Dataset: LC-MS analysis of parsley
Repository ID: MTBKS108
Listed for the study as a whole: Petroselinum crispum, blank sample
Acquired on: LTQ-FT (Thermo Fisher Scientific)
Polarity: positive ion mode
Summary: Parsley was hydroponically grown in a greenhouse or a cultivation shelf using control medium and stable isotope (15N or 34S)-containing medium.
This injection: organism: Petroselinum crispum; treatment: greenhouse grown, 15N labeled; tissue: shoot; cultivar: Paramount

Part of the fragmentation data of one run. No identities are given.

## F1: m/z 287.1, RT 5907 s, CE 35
201.0 37 | 202.1 41 | 203.0 1000 | 215.1 30 | 259.1 23

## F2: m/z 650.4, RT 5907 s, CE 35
191.0 116 | 235.0 108 | 265.1 45 | 271.0 1000 | 279.0 67 | 309.0 57 | 322.9 50 | 411.0 96 | 433.1 49 | 453.0 766 |
454.1 134 | 519.1 624 | 565.2 54 | 614.9 133

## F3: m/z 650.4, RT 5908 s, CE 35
191.1 76 | 235.0 76 | 271.0 854 | 272.1 1000 | 279.0 73 | 311.1 65 | 453.1 374 | 454.1 258 | 455.1 315 | 519.3 234 |
520.2 907 | 566.3 87 | 616.4 80 | 617.0 89

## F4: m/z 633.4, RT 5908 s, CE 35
355.4 163 | 445.3 171 | 447.4 188 | 449.4 160 | 487.3 173 | 491.5 162 | 517.3 176 | 545.4 164 | 559.5 221 | 573.5 316 |
575.5 227 | 587.7 188 | 597.3 247 | 615.4 1000

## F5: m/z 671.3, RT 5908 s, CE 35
311.3 428 | 312.2 386 | 473.4 447 | 481.1 558 | 537.3 403 | 541.6 535 | 565.5 396 | 596.4 715 | 606.0 386 | 611.5 471 |
613.5 477 | 635.5 725 | 652.6 487 | 653.6 1000

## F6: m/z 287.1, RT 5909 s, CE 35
201.0 39 | 201.9 41 | 203.1 1000 | 214.9 24

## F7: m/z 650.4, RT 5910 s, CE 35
191.1 141 | 234.9 181 | 271.0 783 | 272.1 974 | 279.1 63 | 411.1 76 | 434.1 73 | 453.1 485 | 454.2 372 | 455.2 377 |
519.1 178 | 520.2 1000 | 566.2 94 | 616.8 169

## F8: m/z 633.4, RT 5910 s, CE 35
211.2 153 | 343.5 172 | 362.0 139 | 445.3 183 | 462.8 438 | 541.6 268 | 545.3 345 | 573.3 450 | 588.6 182 | 589.6 374 |
601.4 276 | 605.5 198 | 615.3 1000 | 633.3 150

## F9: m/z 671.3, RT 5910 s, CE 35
346.4 219 | 495.4 237 | 499.4 238 | 523.4 191 | 525.4 222 | 537.2 271 | 541.3 245 | 561.5 284 | 567.3 201 | 596.7 238 |
613.7 247 | 617.1 316 | 653.3 1000 | 654.4 195

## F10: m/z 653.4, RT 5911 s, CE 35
192.2 191 | 235.1 118 | 271.2 1000 | 272.1 538 | 273.1 616 | 453.3 495 | 454.1 716 | 455.1 571 | 456.2 313 | 520.6 384 |
521.2 606 | 617.3 182 | 618.2 133 | 635.4 181

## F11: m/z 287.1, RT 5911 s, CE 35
201.0 52 | 203.0 1000 | 215.0 37 | 259.0 26

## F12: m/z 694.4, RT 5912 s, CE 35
221.1 36 | 235.0 202 | 265.0 57 | 278.9 104 | 309.0 71 | 323.0 110 | 352.9 21 | 367.1 63 | 411.0 22 | 455.0 122 |
497.1 1000 | 658.7 125

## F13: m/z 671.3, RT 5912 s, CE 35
237.3 250 | 324.3 215 | 433.2 227 | 463.4 311 | 497.5 225 | 537.1 334 | 583.0 317 | 597.4 329 | 611.2 333 | 635.5 426 |
639.2 354 | 640.8 392 | 652.7 1000 | 653.7 441

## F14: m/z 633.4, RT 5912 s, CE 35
323.3 408 | 329.2 341 | 367.5 332 | 368.9 335 | 447.0 461 | 475.5 395 | 517.5 420 | 541.4 471 | 559.5 673 | 573.5 851 |
575.3 555 | 597.7 416 | 614.7 828 | 615.4 1000

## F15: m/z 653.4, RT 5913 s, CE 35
191.1 168 | 234.8 207 | 237.1 151 | 271.0 1000 | 272.1 715 | 273.1 667 | 383.4 148 | 453.1 310 | 454.1 979 | 455.1 630 |
456.1 365 | 520.1 215 | 521.2 890 | 617.9 325

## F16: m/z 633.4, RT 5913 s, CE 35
367.2 242 | 385.2 456 | 394.3 334 | 453.1 385 | 543.7 703 | 574.4 743 | 588.1 280 | 589.4 263 | 590.7 258 | 598.5 261 |
611.0 305 | 615.6 286 | 616.5 1000 | 617.4 513

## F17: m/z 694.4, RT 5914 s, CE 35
221.1 50 | 235.0 224 | 265.1 55 | 279.0 109 | 309.0 85 | 323.1 112 | 353.0 27 | 367.0 55 | 410.9 23 | 455.1 97 |
497.0 1000 | 658.3 32 | 658.9 67 | 676.7 33

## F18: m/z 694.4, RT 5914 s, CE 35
221.2 38 | 235.0 232 | 265.0 44 | 278.9 121 | 309.0 84 | 323.0 140 | 324.0 41 | 367.1 55 | 455.1 88 | 497.0 1000 |
498.2 319 | 658.9 99 | 659.8 82 | 676.7 49

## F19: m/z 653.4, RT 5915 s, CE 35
234.7 109 | 271.1 1000 | 272.1 616 | 273.2 555 | 453.1 229 | 454.1 481 | 455.1 242 | 456.1 238 | 477.1 97 | 519.4 248 |
520.2 286 | 521.2 899 | 617.7 125 | 635.5 85

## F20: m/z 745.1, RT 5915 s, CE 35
450.3 26 | 571.7 23 | 673.9 35 | 704.0 1000 | 720.8 33 | 721.6 104 | 726.5 37

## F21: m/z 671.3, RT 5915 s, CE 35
293.3 356 | 344.6 447 | 345.3 333 | 419.6 386 | 439.3 415 | 481.5 464 | 492.1 459 | 579.3 353 | 611.4 655 | 613.6 845 |
629.3 693 | 653.5 1000 | 654.3 760 | 655.3 789

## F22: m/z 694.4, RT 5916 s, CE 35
221.1 42 | 235.0 159 | 265.0 62 | 279.0 112 | 309.0 97 | 322.9 115 | 352.9 26 | 367.1 58 | 455.1 97 | 497.1 1000 |
658.2 33 | 658.9 89 | 675.6 28 | 676.7 38

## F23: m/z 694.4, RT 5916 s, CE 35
234.9 252 | 265.1 49 | 278.8 124 | 309.2 91 | 323.0 133 | 324.2 46 | 367.0 50 | 395.1 46 | 454.9 94 | 497.0 1000 |
498.1 438 | 658.8 113 | 659.8 128 | 676.7 57

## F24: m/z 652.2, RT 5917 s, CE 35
191.0 201 | 235.0 204 | 271.1 385 | 272.2 274 | 279.0 144 | 310.2 88 | 411.0 117 | 411.9 125 | 453.0 696 | 454.1 1000 |
455.2 96 | 519.1 205 | 520.2 235 | 615.8 286

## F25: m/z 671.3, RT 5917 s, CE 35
287.5 722 | 293.1 308 | 298.2 290 | 329.1 266 | 460.5 248 | 475.6 298 | 548.2 256 | 587.0 1000 | 613.0 274 | 613.7 259 |
653.4 414 | 654.6 681 | 655.3 451 | 671.4 255

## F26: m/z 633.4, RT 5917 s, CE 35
253.0 297 | 271.7 257 | 307.0 254 | 394.1 232 | 438.4 344 | 461.3 245 | 516.3 346 | 542.7 233 | 574.8 286 | 575.6 339 |
576.5 250 | 598.8 234 | 602.5 280 | 616.5 1000

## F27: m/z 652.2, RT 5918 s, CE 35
190.9 164 | 234.9 177 | 235.9 109 | 271.1 625 | 272.1 245 | 279.1 122 | 411.0 113 | 412.1 107 | 453.1 699 | 454.1 1000 |
455.2 98 | 519.1 300 | 520.2 250 | 615.8 270

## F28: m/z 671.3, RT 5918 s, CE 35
341.2 224 | 353.0 284 | 369.2 218 | 403.4 246 | 417.5 246 | 581.7 283 | 587.4 330 | 613.2 578 | 629.2 295 | 637.0 430 |
653.2 620 | 654.0 659 | 654.7 583 | 655.3 1000

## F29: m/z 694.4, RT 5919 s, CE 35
235.0 255 | 236.0 56 | 265.0 88 | 265.8 66 | 279.0 131 | 280.2 72 | 310.0 63 | 323.0 92 | 455.2 135 | 456.2 99 |
497.0 1000 | 498.2 837 | 659.9 124 | 677.1 153

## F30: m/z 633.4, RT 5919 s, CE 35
207.0 308 | 240.6 364 | 359.3 383 | 394.4 754 | 448.2 457 | 463.1 430 | 490.9 408 | 518.6 359 | 553.5 283 | 572.6 327 |
574.8 320 | 588.5 426 | 602.4 516 | 616.7 1000

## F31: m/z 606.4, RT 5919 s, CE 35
191.0 211 | 221.1 41 | 235.0 99 | 265.1 75 | 279.0 135 | 309.0 92 | 322.9 51 | 352.8 46 | 367.1 126 | 408.5 101 |
409.2 1000 | 570.1 29 | 570.9 297 | 588.7 24

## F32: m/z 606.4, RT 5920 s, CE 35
189.1 20 | 191.0 202 | 235.0 89 | 265.0 99 | 279.0 101 | 309.0 120 | 323.0 51 | 352.7 53 | 366.9 131 | 409.1 1000 |
569.9 31 | 570.7 195

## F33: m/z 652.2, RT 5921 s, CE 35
191.0 143 | 235.0 197 | 236.1 85 | 271.0 541 | 272.2 211 | 279.2 78 | 411.1 90 | 412.0 122 | 453.1 829 | 454.1 1000 |
455.1 82 | 519.1 249 | 520.1 239 | 615.7 249

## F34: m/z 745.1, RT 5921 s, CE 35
449.4 31 | 450.4 44 | 465.2 41 | 547.5 21 | 571.9 41 | 585.6 28 | 600.6 24 | 615.3 24 | 686.2 30 | 701.4 51 |
703.9 1000 | 721.6 140 | 726.4 23 | 727.2 30

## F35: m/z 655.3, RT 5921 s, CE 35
190.9 16 | 266.0 20 | 381.0 20 | 433.5 16 | 454.2 25 | 455.0 41 | 456.0 33 | 457.0 17 | 597.4 46 | 605.4 21 |
618.1 17 | 636.6 60 | 637.6 28 | 655.4 1000

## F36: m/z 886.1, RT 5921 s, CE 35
342.1 85 | 383.9 111 | 398.1 96 | 425.9 107 | 486.0 263 | 506.0 147 | 571.9 178 | 703.9 1000 | 710.3 127 | 721.4 194 |
751.1 93 | 800.1 454 | 832.3 102 | 842.2 543

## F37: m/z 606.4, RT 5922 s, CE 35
191.0 202 | 221.1 32 | 235.0 74 | 265.0 101 | 278.9 99 | 309.0 103 | 322.9 50 | 351.0 21 | 352.9 49 | 367.1 117 |
409.0 1000 | 570.0 62 | 570.8 191

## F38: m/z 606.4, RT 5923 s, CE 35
191.1 227 | 192.0 62 | 235.1 97 | 266.0 145 | 278.9 106 | 280.0 83 | 309.0 101 | 310.1 98 | 354.0 82 | 367.0 103 |
368.0 93 | 409.1 860 | 410.1 1000 | 571.8 428

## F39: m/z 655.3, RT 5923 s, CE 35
393.2 41 | 453.1 27 | 454.2 27 | 455.1 87 | 457.2 38 | 523.3 27 | 549.2 30 | 563.4 21 | 595.0 48 | 597.5 24 |
619.0 38 | 636.7 53 | 637.5 80 | 655.4 1000

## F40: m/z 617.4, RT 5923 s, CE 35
237.4 85 | 251.0 85 | 299.2 100 | 373.4 83 | 427.2 104 | 479.0 84 | 515.2 86 | 555.8 80 | 557.5 178 | 558.9 93 |
572.0 78 | 573.5 77 | 581.1 129 | 599.4 1000

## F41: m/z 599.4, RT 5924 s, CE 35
209.1 153 | 221.1 123 | 337.1 138 | 377.3 252 | 379.4 109 | 409.4 152 | 417.4 142 | 431.5 186 | 469.5 125 | 515.4 150 |
539.3 203 | 541.3 242 | 563.4 204 | 581.5 1000

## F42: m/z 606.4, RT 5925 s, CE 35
191.0 277 | 192.0 105 | 264.9 122 | 266.0 111 | 278.9 125 | 280.0 100 | 309.1 84 | 310.1 129 | 367.2 91 | 368.2 83 |
409.0 848 | 410.2 1000 | 571.5 334 | 572.1 168

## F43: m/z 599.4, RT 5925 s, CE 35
275.0 137 | 299.2 127 | 333.3 127 | 365.2 138 | 373.3 131 | 377.3 295 | 391.4 172 | 417.3 173 | 427.3 154 | 431.4 194 |
515.5 159 | 557.5 251 | 563.4 257 | 581.4 1000

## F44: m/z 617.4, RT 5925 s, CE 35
225.1 145 | 281.2 104 | 331.1 97 | 375.2 105 | 414.9 99 | 427.2 127 | 431.4 101 | 461.2 107 | 525.2 95 | 537.8 144 |
543.4 247 | 559.6 142 | 581.4 107 | 599.4 1000

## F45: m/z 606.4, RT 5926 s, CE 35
190.9 277 | 191.9 119 | 193.1 100 | 235.1 78 | 267.1 125 | 278.8 81 | 311.0 154 | 367.1 114 | 369.0 66 | 409.1 1000 |
410.1 422 | 411.1 910 | 572.7 417 | 590.8 67

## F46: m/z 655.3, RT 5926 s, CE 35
236.2 30 | 411.0 27 | 455.3 28 | 456.0 30 | 457.3 26 | 549.3 39 | 551.0 30 | 563.5 63 | 595.2 44 | 597.4 132 |
620.0 27 | 636.5 47 | 637.4 76 | 655.4 1000

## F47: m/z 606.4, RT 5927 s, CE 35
190.9 277 | 192.0 137 | 235.0 98 | 266.0 123 | 279.0 120 | 309.1 92 | 310.1 121 | 366.9 168 | 368.2 95 | 408.4 92 |
409.1 801 | 410.1 1000 | 571.3 246 | 572.0 245

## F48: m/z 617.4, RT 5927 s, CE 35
225.2 102 | 363.4 190 | 371.4 168 | 382.7 105 | 397.2 111 | 425.7 135 | 431.3 199 | 445.2 156 | 527.5 165 | 557.5 191 |
559.5 299 | 581.5 310 | 589.5 106 | 599.3 1000

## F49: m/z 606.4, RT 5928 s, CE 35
191.0 265 | 192.9 97 | 235.0 82 | 267.1 119 | 278.8 148 | 281.0 133 | 311.1 169 | 367.0 169 | 368.3 100 | 369.1 158 |
409.1 1000 | 410.1 463 | 411.1 805 | 572.9 416

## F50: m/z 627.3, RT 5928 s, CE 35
238.2 132 | 307.4 126 | 373.7 437 | 374.4 483 | 375.4 316 | 392.3 374 | 439.3 175 | 535.2 194 | 539.4 342 | 567.4 466 |
580.7 141 | 581.7 198 | 583.6 149 | 609.3 1000

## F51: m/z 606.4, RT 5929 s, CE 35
190.9 379 | 191.9 141 | 193.0 119 | 235.1 118 | 266.9 124 | 279.0 128 | 310.1 104 | 311.1 133 | 367.1 141 | 369.0 126 |
409.0 1000 | 410.2 703 | 411.0 843 | 572.8 509

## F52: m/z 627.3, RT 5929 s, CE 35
373.5 116 | 374.5 447 | 375.4 120 | 391.3 247 | 395.5 82 | 497.4 124 | 499.4 91 | 550.1 254 | 567.1 142 | 591.4 87 |
595.7 134 | 608.4 150 | 609.3 1000 | 610.0 85

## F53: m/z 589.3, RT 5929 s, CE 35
292.8 136 | 383.2 135 | 391.1 146 | 399.3 223 | 445.0 157 | 489.6 140 | 501.4 156 | 527.5 293 | 529.4 414 | 530.6 396 |
553.4 135 | 557.3 187 | 570.6 469 | 571.4 1000

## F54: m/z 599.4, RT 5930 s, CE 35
221.3 128 | 332.8 126 | 333.4 126 | 379.2 131 | 381.5 299 | 411.3 183 | 418.3 148 | 433.1 156 | 460.2 209 | 542.4 302 |
564.7 115 | 571.6 115 | 582.4 1000 | 583.2 122

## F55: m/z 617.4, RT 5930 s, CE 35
377.2 148 | 417.3 145 | 427.0 175 | 455.4 181 | 499.5 222 | 513.0 179 | 543.6 149 | 557.9 196 | 558.7 338 | 560.5 312 |
570.5 160 | 572.1 170 | 582.6 337 | 600.3 1000

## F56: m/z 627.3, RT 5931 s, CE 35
373.6 205 | 374.4 780 | 375.2 333 | 391.5 187 | 497.1 324 | 519.3 178 | 527.5 253 | 540.4 178 | 553.5 350 | 566.3 180 |
567.4 763 | 569.3 201 | 608.6 1000 | 609.3 840

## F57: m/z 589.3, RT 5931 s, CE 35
307.4 240 | 383.2 200 | 427.1 192 | 443.4 188 | 457.1 241 | 474.5 225 | 501.2 245 | 529.4 1000 | 530.4 331 | 531.4 471 |
543.1 474 | 553.9 354 | 570.7 216 | 571.5 787

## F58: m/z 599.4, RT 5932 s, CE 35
181.1 122 | 233.9 141 | 288.4 126 | 378.4 214 | 381.5 192 | 410.3 141 | 417.8 180 | 432.5 110 | 500.6 230 | 524.7 110 |
526.6 150 | 564.5 241 | 582.5 1000 | 583.5 159

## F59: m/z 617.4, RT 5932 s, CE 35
247.1 96 | 375.5 93 | 413.5 190 | 421.5 103 | 447.2 109 | 464.0 96 | 533.2 96 | 543.3 109 | 544.5 139 | 560.5 93 |
572.3 163 | 582.2 138 | 600.4 1000 | 601.2 99

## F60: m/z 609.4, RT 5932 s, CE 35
191.0 247 | 192.0 222 | 193.0 208 | 311.1 163 | 369.1 181 | 409.1 609 | 410.0 991 | 411.0 778 | 412.1 472 | 461.5 159 |
521.4 152 | 551.3 199 | 573.8 1000 | 591.2 195

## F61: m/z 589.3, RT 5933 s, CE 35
309.6 270 | 367.2 130 | 369.3 173 | 377.3 184 | 399.4 200 | 417.8 125 | 457.3 183 | 459.3 159 | 501.5 150 | 515.4 314 |
529.5 711 | 530.3 320 | 531.4 346 | 571.6 1000

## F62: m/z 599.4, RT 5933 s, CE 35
320.4 170 | 331.2 157 | 365.2 246 | 374.3 127 | 378.4 271 | 380.6 243 | 381.4 209 | 396.5 171 | 413.9 167 | 418.3 150 |
524.4 134 | 542.3 409 | 582.5 1000 | 586.4 129

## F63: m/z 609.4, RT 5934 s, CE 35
267.1 111 | 268.0 130 | 281.2 161 | 310.4 183 | 369.5 155 | 408.9 416 | 410.1 1000 | 411.1 418 | 412.1 321 | 461.4 106 |
535.3 109 | 549.6 184 | 573.7 643 | 591.5 166

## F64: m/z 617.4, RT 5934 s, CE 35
271.3 109 | 295.1 125 | 354.1 98 | 377.3 129 | 444.6 194 | 504.5 133 | 530.2 103 | 544.3 292 | 558.6 121 | 560.1 356 |
571.8 196 | 582.4 185 | 600.3 1000 | 615.4 125

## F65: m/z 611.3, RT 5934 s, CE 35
283.3 21 | 284.3 17 | 355.1 22 | 408.7 17 | 410.5 38 | 411.5 41 | 437.1 20 | 449.4 21 | 463.2 18 | 506.5 17 |
551.2 80 | 574.6 36 | 592.9 54 | 611.4 1000

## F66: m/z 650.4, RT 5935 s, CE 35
190.9 170 | 221.1 35 | 235.0 177 | 263.1 22 | 265.0 58 | 279.0 113 | 309.1 91 | 321.1 21 | 323.0 74 | 367.1 53 |
411.0 130 | 453.0 1000 | 614.8 231 | 631.5 28

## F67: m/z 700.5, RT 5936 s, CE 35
267.2 70 | 309.2 53 | 341.0 58 | 355.1 161 | 370.8 294 | 413.4 39 | 428.9 75 | 445.1 206 | 503.4 1000 | 629.4 121 |
647.5 858 | 665.0 238 | 682.2 54 | 683.2 51

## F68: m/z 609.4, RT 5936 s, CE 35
192.1 216 | 235.3 349 | 266.5 170 | 375.3 167 | 409.2 543 | 410.1 982 | 411.1 1000 | 412.1 485 | 521.3 182 | 551.3 164 |
573.0 190 | 573.7 548 | 574.3 160 | 591.4 391

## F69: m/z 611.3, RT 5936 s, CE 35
287.1 14 | 409.3 16 | 412.2 35 | 413.2 34 | 509.4 21 | 521.4 29 | 537.6 12 | 551.2 48 | 552.3 21 | 567.5 32 |
575.4 31 | 592.8 49 | 593.6 15 | 611.4 1000

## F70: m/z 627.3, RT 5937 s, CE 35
220.7 284 | 287.2 314 | 374.2 411 | 375.2 689 | 391.7 403 | 483.6 320 | 498.7 275 | 526.2 337 | 551.6 278 | 554.4 493 |
568.5 580 | 598.3 281 | 610.5 1000 | 611.4 391

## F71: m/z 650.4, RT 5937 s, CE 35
191.0 146 | 221.0 43 | 235.0 176 | 264.9 60 | 279.1 98 | 309.0 80 | 323.1 55 | 352.8 34 | 366.9 31 | 411.1 108 |
453.1 1000 | 613.8 23 | 614.8 145 | 631.6 29

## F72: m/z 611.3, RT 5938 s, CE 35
349.2 14 | 355.1 14 | 356.3 13 | 389.4 14 | 410.1 18 | 411.2 25 | 437.0 14 | 551.5 56 | 567.5 25 | 574.8 15 |
579.3 18 | 592.4 25 | 593.5 47 | 611.4 1000

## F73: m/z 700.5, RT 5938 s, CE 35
251.0 84 | 267.1 68 | 281.1 66 | 341.0 77 | 355.1 144 | 370.9 190 | 429.0 67 | 445.0 184 | 485.3 81 | 502.8 113 |
503.4 1000 | 647.4 821 | 664.9 153 | 682.7 67

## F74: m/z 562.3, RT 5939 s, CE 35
191.0 50 | 235.0 60 | 265.1 103 | 279.0 25 | 309.1 90 | 352.9 46 | 365.0 1000 | 526.7 314

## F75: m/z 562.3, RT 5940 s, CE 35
161.1 23 | 189.0 26 | 191.1 41 | 221.0 27 | 235.1 55 | 264.9 131 | 277.1 24 | 309.0 113 | 321.0 22 | 352.8 51 |
365.1 1000 | 526.2 81 | 526.8 302 | 544.3 20

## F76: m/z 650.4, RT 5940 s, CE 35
191.0 181 | 221.0 36 | 235.0 192 | 265.0 63 | 279.0 107 | 309.1 82 | 322.8 73 | 367.0 41 | 411.1 122 | 452.4 94 |
453.1 1000 | 614.2 88 | 614.9 120 | 632.5 37

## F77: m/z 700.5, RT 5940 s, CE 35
223.3 32 | 267.0 80 | 340.9 37 | 355.2 97 | 370.9 121 | 429.0 68 | 445.1 122 | 485.3 52 | 503.4 1000 | 629.4 29 |
647.3 513 | 664.7 58 | 665.3 132 | 682.5 64

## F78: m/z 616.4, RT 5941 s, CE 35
221.3 68 | 291.1 87 | 319.6 77 | 365.1 46 | 388.5 53 | 429.4 55 | 456.5 49 | 470.3 55 | 516.5 52 | 558.5 216 |
580.4 77 | 585.6 47 | 598.4 1000 | 599.4 75

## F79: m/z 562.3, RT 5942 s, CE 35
189.0 29 | 191.1 41 | 221.1 22 | 235.0 74 | 265.0 131 | 277.1 27 | 279.0 21 | 309.0 109 | 352.8 46 | 365.0 1000 |
526.1 56 | 526.9 296 | 544.9 21

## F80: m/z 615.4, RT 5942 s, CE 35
261.2 79 | 289.5 43 | 311.3 51 | 363.4 59 | 377.4 88 | 383.3 40 | 389.2 53 | 429.3 165 | 445.4 66 | 555.4 49 |
557.4 311 | 579.2 94 | 597.4 1000 | 598.2 45

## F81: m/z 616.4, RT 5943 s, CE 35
216.0 37 | 225.0 47 | 275.0 32 | 284.9 55 | 331.7 41 | 364.4 70 | 377.1 38 | 430.5 138 | 509.7 67 | 558.3 240 |
569.9 33 | 580.6 75 | 598.4 1000 | 599.4 48

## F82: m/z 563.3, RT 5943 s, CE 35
191.0 37 | 234.9 57 | 265.0 93 | 266.0 29 | 309.1 90 | 310.1 23 | 352.7 35 | 365.1 1000 | 366.1 182 | 525.7 27 |
526.9 357 | 527.9 83 | 544.5 37 | 545.4 22

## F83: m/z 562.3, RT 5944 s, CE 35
189.1 20 | 191.0 39 | 234.9 69 | 265.0 87 | 277.1 20 | 309.0 83 | 352.9 43 | 365.0 1000 | 366.2 153 | 526.0 66 |
526.9 360 | 528.0 64 | 544.8 38

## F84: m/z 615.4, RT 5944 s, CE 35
221.2 37 | 261.3 35 | 299.2 54 | 329.4 35 | 363.3 35 | 377.3 45 | 429.4 190 | 445.6 34 | 447.3 40 | 509.0 35 |
539.5 71 | 557.5 205 | 597.4 1000 | 598.4 86

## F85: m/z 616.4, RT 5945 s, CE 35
233.2 48 | 235.1 55 | 290.6 46 | 314.1 51 | 366.3 46 | 378.3 52 | 429.6 57 | 430.3 110 | 448.5 48 | 556.4 118 |
558.1 261 | 558.9 56 | 598.4 1000 | 601.3 77

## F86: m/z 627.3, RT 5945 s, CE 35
279.0 237 | 317.3 200 | 375.4 499 | 391.4 422 | 392.9 300 | 425.6 167 | 493.3 161 | 528.5 175 | 540.4 209 | 568.3 1000 |
581.1 234 | 592.7 184 | 594.7 183 | 610.5 922

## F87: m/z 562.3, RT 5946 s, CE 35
191.1 35 | 235.0 51 | 264.9 100 | 309.0 86 | 352.9 40 | 365.1 1000 | 366.1 83 | 526.0 33 | 526.8 375 | 528.0 34 |
544.6 40

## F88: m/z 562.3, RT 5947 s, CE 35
235.0 84 | 264.9 79 | 266.0 125 | 267.1 60 | 309.1 71 | 310.1 92 | 353.8 69 | 365.1 991 | 366.1 1000 | 367.0 260 |
527.0 137 | 527.9 604 | 528.9 222 | 545.6 59

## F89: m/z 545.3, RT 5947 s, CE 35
294.3 328 | 296.5 258 | 297.5 79 | 311.3 77 | 381.3 63 | 394.3 1000 | 395.4 125 | 401.2 71 | 471.3 99 | 477.3 88 |
501.4 73 | 509.5 122 | 527.0 192 | 527.6 487

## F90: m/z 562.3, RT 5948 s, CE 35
234.9 95 | 264.9 68 | 266.1 97 | 267.1 59 | 309.0 55 | 310.1 104 | 311.0 64 | 365.0 969 | 366.1 1000 | 367.2 266 |
526.6 45 | 527.3 131 | 527.9 458 | 528.9 205

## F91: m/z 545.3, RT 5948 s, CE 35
294.3 87 | 295.4 90 | 296.4 265 | 323.3 77 | 341.2 76 | 363.2 87 | 381.3 71 | 394.3 1000 | 409.4 77 | 441.0 76 |
461.4 72 | 471.3 179 | 526.5 196 | 527.4 396
